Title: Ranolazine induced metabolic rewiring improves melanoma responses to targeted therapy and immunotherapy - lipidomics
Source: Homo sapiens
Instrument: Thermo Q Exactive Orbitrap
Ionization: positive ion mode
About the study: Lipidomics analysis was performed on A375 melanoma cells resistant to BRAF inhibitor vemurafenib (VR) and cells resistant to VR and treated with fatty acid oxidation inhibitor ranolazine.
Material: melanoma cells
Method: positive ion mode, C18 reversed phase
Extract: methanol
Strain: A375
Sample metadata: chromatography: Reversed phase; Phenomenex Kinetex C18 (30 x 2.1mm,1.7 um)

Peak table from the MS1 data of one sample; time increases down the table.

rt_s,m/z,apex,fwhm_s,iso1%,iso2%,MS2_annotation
218,161.132,7.0e5,9,-,-,C12H17+
218,808.775,7.0e5,4,58,-,
218,243.211,6.2e5,9,-,-,C18H27+
218,147.117,5.5e5,9,-,-,
218,980.863,5.0e5,5,-,-,
218,978.847,4.2e5,5,77,-,
218,175.148,4.0e5,9,-,-,C13H19+
218,259.242,4.0e5,9,-,-,C19H31+
218,287.273,3.9e5,9,-,-,
219,904.831,2.2e7,5,61,21,TG 54:2; C57H106O6 [M+NH4]+
219,879.819,8.3e6,5,32,7,
219,930.847,4.8e6,5,70,-,
219,668.634,4.7e6,5,50,-,CE 18:1; C45H78O2 [M+NH4]+
219,918.848,1.4e6,9,82,-,
219,605.551,1.2e6,5,47,-,
219,945.863,8.6e5,8,-,-,
219,764.574,6.8e5,14,62,14,
219,957.866,6.2e5,4,-,-,
219,579.535,5.4e5,6,43,-,
219,944.864,4.6e5,9,-,-,
219,383.367,4.6e5,8,-,-,C28H47+
219,721.668,4.6e5,5,-,-,
219,155.154,4.4e5,100,-,-,
219,974.909,4.0e5,5,-,-,
219,257.226,3.9e5,9,-,-,
221,958.879,1.2e6,5,66,-,
221,836.806,1.2e6,5,-,-,C53H106NO5+
221,862.823,7.1e5,4,67,-,
221,358.202,6.7e5,101,-,-,C21H28NO4+
221,563.540,5.4e5,5,-,-,
221,537.524,3.8e5,6,-,-,
223,960.894,9.2e5,6,70,25,
223,986.911,6.7e5,5,68,-,
223,338.342,4.8e5,97,-,-,C22H44NO+
227,169.086,4.0e5,107,-,-,C9H13O3+
244,130.159,1.3e6,107,10,-,C8H20N+
279,209.118,6.1e5,95,-,-,C12H17O3+
281,376.212,7.3e5,93,22,-,Bisphenol A (2;3-dihydroxypropyl) glycidyl ether; C21H26O5 [M+NH4]+
285,132.139,1.3e7,107,9,-,C7H18NO+
285,394.223,8.9e5,92,22,-,
287,263.270,2.9e6,9,15,-,
287,146.154,1.4e6,111,9,-,C8H20NO+
288,249.254,7.3e6,8,14,1,
288,235.238,6.6e6,8,13,1,
288,221.223,1.3e6,6,12,-,
